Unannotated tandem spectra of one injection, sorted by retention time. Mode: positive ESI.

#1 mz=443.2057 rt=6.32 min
#mz	I(rel)
102.093	8
229.126	8
319.229	7
339.258	8
381.277	9
382.289	10
396.265	9
423.325	8
441.306	9
443.206	100

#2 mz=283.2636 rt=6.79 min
#mz	I(rel)
95.091	100
107.079	36
196.105	41
256.956	41
281.251	57

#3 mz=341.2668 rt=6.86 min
#mz	I(rel)
107.050	8
133.086	7
181.091	11
186.030	8
196.117	9
196.136	7
247.240	10
255.246	7
339.247	9
341.266	100

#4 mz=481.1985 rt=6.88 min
#mz	I(rel)
118.909	11
155.095	8
177.117	13
230.278	8
362.223	10
364.689	8
380.174	10
417.409	8
423.329	10
481.197	100

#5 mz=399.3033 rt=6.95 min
#mz	I(rel)
222.912	4
281.255	4
310.328	4
311.255	5
311.296	29
325.119	5
326.074	5
339.268	20
340.268	6
399.307	100

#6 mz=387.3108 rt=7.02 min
#mz	I(rel)
97.071	21
109.101	20
145.172	21
159.116	21
240.242	20
325.195	29
367.141	20
384.754	23
385.172	39
387.313	100

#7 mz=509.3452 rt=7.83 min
#mz	I(rel)
239.236	13
257.249	7
280.188	5
389.256	5
395.002	5
427.340	36
428.344	22
506.348	5
507.333	16
509.343	100

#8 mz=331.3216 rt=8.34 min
#mz	I(rel)
101.102	44
112.125	70
113.135	51
127.152	100
141.167	51
155.184	48
197.233	70
286.860	44
289.161	56
329.087	42

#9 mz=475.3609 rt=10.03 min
#mz	I(rel)
263.204	33
263.705	40
379.301	100
387.249	31
395.216	32
406.955	64
472.448	34
473.210	33
473.381	45
473.396	53

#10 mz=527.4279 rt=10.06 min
#mz	I(rel)
133.082	32
190.151	27
257.186	24
343.113	24
431.380	38
438.285	24
494.310	24
525.288	30
525.410	41
527.426	100

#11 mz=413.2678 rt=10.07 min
#mz	I(rel)
215.178	32
260.233	19
261.136	44
289.044	30
369.356	26
409.369	30
410.381	43
411.228	38
411.342	100
413.272	88

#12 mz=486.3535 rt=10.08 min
#mz	I(rel)
129.991	5
143.823	5
221.139	7
226.950	6
432.038	5
442.411	5
450.738	7
455.827	5
484.326	6
486.353	100

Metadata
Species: Homo sapiens
MS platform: maXis
Study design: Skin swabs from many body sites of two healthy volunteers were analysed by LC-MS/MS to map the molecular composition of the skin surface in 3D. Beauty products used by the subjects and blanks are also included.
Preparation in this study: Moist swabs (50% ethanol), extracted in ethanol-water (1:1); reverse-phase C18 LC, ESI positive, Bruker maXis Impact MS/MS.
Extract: ethanol-water (1:1)
Method: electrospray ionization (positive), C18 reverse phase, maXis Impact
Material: skin swab
Clinical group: healthy
Study: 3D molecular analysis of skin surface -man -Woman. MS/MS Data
